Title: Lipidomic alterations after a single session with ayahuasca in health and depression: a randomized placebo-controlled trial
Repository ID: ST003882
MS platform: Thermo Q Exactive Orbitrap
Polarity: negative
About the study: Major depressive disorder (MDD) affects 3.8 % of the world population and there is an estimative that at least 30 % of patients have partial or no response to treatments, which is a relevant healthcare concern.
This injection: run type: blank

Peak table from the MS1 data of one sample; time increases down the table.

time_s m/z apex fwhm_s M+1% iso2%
458 209.969 3.9e5 32 - -
458 373.898 1.6e5 22 - -
458 476.984 7.0e4 11 - -
459 278.001 2.9e5 36 - -
459 385.971 1.2e5 23 - -
459 394.982 8.0e4 12 - -
459 445.258 6.7e4 5 - -
461 407.283 7.7e4 10 - -
462 295.920 1.3e5 30 - -
462 113.061 9.5e4 27 - -
462 283.192 8.0e4 14 - -
462 408.870 7.5e4 13 - -
463 282.252 7.3e4 7 - -
464 355.978 3.6e5 27 - -
464 331.176 8.1e4 16 - -
464 405.213 7.8e4 6 - -
464 253.145 7.1e4 8 - -
464 279.918 4.2e5 4 - -
464 352.949 1.1e5 22 - -
464 357.192 1.1e5 29 - -
464 469.885 8.8e4 21 - -
464 123.056 8.7e4 13 - -
464 116.929 7.9e4 11 - -
464 433.956 7.5e4 6 - -
464 234.929 7.0e4 15 - -
465 396.146 1.1e5 12 - -
466 424.857 8.1e4 16 - -
466 153.092 7.4e4 8 - -
466 341.196 6.8e4 7 - -
466 805.441 1.1e5 8 - -
466 365.889 1.0e5 25 - -
466 846.616 8.8e4 8 - -
466 290.906 8.1e4 20 - -
466 410.162 6.8e4 7 - -
467 366.886 2.1e5 24 - -
467 474.854 1.4e5 44 - -
467 188.035 1.3e5 39 - -
467 183.033 8.0e4 16 - -
467 358.952 7.5e4 5 - -
467 111.020 7.4e4 6 - -
467 305.161 6.7e4 7 - -
468 641.388 1.6e5 7 55 -
468 129.019 1.1e5 20 - -
469 148.970 2.1e5 32 - -
469 435.861 8.6e4 18 - -
469 125.900 9.6e4 20 - -
469 365.032 8.7e4 9 - -
469 256.958 8.2e4 13 - -
469 116.080 8.0e4 9 - -
469 197.118 6.9e4 6 - -
470 130.992 1.3e5 25 - -
470 141.053 1.2e5 74 - -
470 169.017 8.6e4 3 - -
470 255.949 8.3e4 8 - -
470 183.005 7.4e4 7 - -
471 316.925 8.4e4 22 - -
472 270.899 1.1e5 36 - -
472 182.988 9.9e4 5 - -
472 572.804 9.5e4 4 - -
472 371.170 8.8e4 10 - -
472 429.213 7.6e4 7 - -
472 255.961 7.5e4 13 - -
472 467.286 2.0e5 22 - -
472 330.956 1.3e5 22 - -
472 251.148 7.4e4 10 - -
473 112.002 8.5e4 22 - -
473 415.198 8.0e4 4 - -
473 294.179 7.8e4 15 - -
474 375.894 1.6e5 23 - -
474 470.261 1.3e5 9 - -
474 289.909 1.2e5 33 - -
474 224.023 1.0e5 72 - -
474 332.884 9.5e4 5 - -
474 217.089 8.8e4 8 - -
474 434.933 8.6e4 10 - -
475 141.062 1.3e5 10 - -
475 213.015 8.7e4 18 - -
475 149.009 8.1e4 23 - -
475 165.041 7.7e4 13 - -
475 215.165 7.6e4 9 - -
475 226.145 7.1e4 11 - -
475 687.542 6.9e4 5 - -
475 430.836 1.2e5 31 - -
475 403.234 8.2e4 7 - -
475 245.103 8.0e4 5 - -
476 141.012 2.3e5 28 - -
476 187.134 1.0e5 27 - -
476 333.156 8.9e4 9 - -
476 313.239 7.3e4 6 - -
476 396.877 7.0e4 8 - -
477 376.891 8.9e4 3 - -
478 168.030 1.3e5 15 - -
478 403.197 9.1e4 11 - -
478 341.270 9.0e4 8 - -
478 112.002 9.0e4 7 - -
478 302.999 7.0e4 4 - -
478 418.914 9.7e4 16 - -
478 255.124 9.6e4 27 - -
478 171.066 9.6e4 24 - -
478 229.108 9.4e4 25 - -
478 371.208 7.3e4 4 - -
479 351.221 2.0e5 34 - -
479 271.192 9.2e4 4 - -
479 549.259 8.7e4 13 - -
480 747.567 2.0e5 4 - -
480 229.144 1.0e5 45 - -
480 431.030 9.9e4 12 - -
480 253.145 7.5e4 4 - -
480 200.945 7.3e4 5 - -
481 300.081 1.6e5 13 - -
481 229.045 1.0e5 30 - -
481 625.238 8.6e4 22 - -
481 298.247 8.4e4 22 - -
481 291.008 8.2e4 12 - -
481 495.318 8.1e4 10 - -
481 461.240 1.1e5 10 - -
481 598.219 1.1e5 19 - -
481 303.145 9.6e4 7 - -
481 331.176 9.4e4 10 - -
482 763.588 3.8e5 29 - -
482 201.077 1.3e5 32 - -
482 216.004 1.2e5 42 - -
482 452.073 1.1e5 26 - -
482 275.026 1.0e5 15 - -
482 512.838 7.8e4 10 - -
483 445.267 1.4e5 3 - -
483 227.129 1.1e5 24 - -
483 319.034 8.4e4 10 - -
483 459.261 8.1e4 7 - -
484 624.236 1.7e5 30 - -
484 248.080 1.5e5 25 - -
484 155.108 1.4e5 21 - -
484 183.005 9.3e4 5 - -
484 387.275 9.3e4 4 - -
484 287.045 9.3e4 7 - -
484 592.321 8.2e4 10 - -
484 468.552 8.0e4 7 - -
484 203.029 1.4e5 4 - -
484 169.017 1.1e5 7 - -
484 241.181 9.2e4 5 - -
485 567.225 2.5e5 36 48 -
485 375.166 1.6e5 9 - -
485 142.012 8.9e4 12 - -
485 175.097 8.0e4 4 - -
486 472.284 1.7e5 26 - -
486 868.607 1.7e5 20 - -
486 173.045 1.2e5 15 - -
486 312.299 1.2e5 8 - -
486 389.182 1.1e5 10 - -
486 126.987 9.9e4 12 - -
486 468.013 8.9e4 13 - -
487 419.229 1.3e5 6 - -
487 361.187 1.2e5 30 - -
487 681.578 1.1e5 10 - -
487 209.004 9.7e4 16 - -
487 405.214 8.9e4 7 - -
487 116.699 8.1e4 10 - -
487 468.255 2.5e5 15 - -
487 509.350 1.6e5 10 - -
487 327.254 1.6e5 21 - -
487 569.222 1.5e5 22 - -
487 178.095 1.2e5 21 - -
488 775.613 4.2e5 4 - -
488 790.616 1.4e5 28 - -
488 534.822 1.2e5 10 - -
488 466.041 1.1e5 4 - -
488 445.243 1.1e5 26 - -
488 227.092 1.0e5 9 - -
488 203.991 9.7e4 10 - -
488 427.051 8.6e4 7 - -
489 816.576 4.0e5 54 - -
489 215.129 1.5e5 26 - -
489 779.589 1.5e5 4 - -
489 440.250 1.5e5 18 - -
489 302.999 1.4e5 10 - -
489 100.934 1.3e5 6 - -
489 425.053 1.1e5 18 - -
489 330.956 7.0e4 7 - -
489 137.027 4.2e5 4 - -
489 484.313 1.1e5 10 - -
489 343.176 1.1e5 39 - -
490 789.613 3.2e5 14 - -
490 141.012 2.5e5 28 - -
490 747.566 1.5e5 12 - -
490 200.174 1.4e5 58 - -
490 243.160 1.2e5 47 - -
490 415.233 1.1e5 7 - -
491 144.111 2.1e5 49 - -
491 397.332 1.3e5 24 - -
491 301.129 1.1e5 29 - -
491 184.098 9.0e4 7 - -
492 465.253 2.4e5 7 - -
492 417.340 1.8e5 19 - -
492 248.080 1.5e5 10 - -
492 287.045 1.2e5 4 - -
492 597.218 2.7e5 40 - -
492 407.265 2.5e5 40 - -
492 592.321 1.5e5 7 - -
492 192.139 1.3e5 26 - -
492 474.854 1.1e5 6 - -
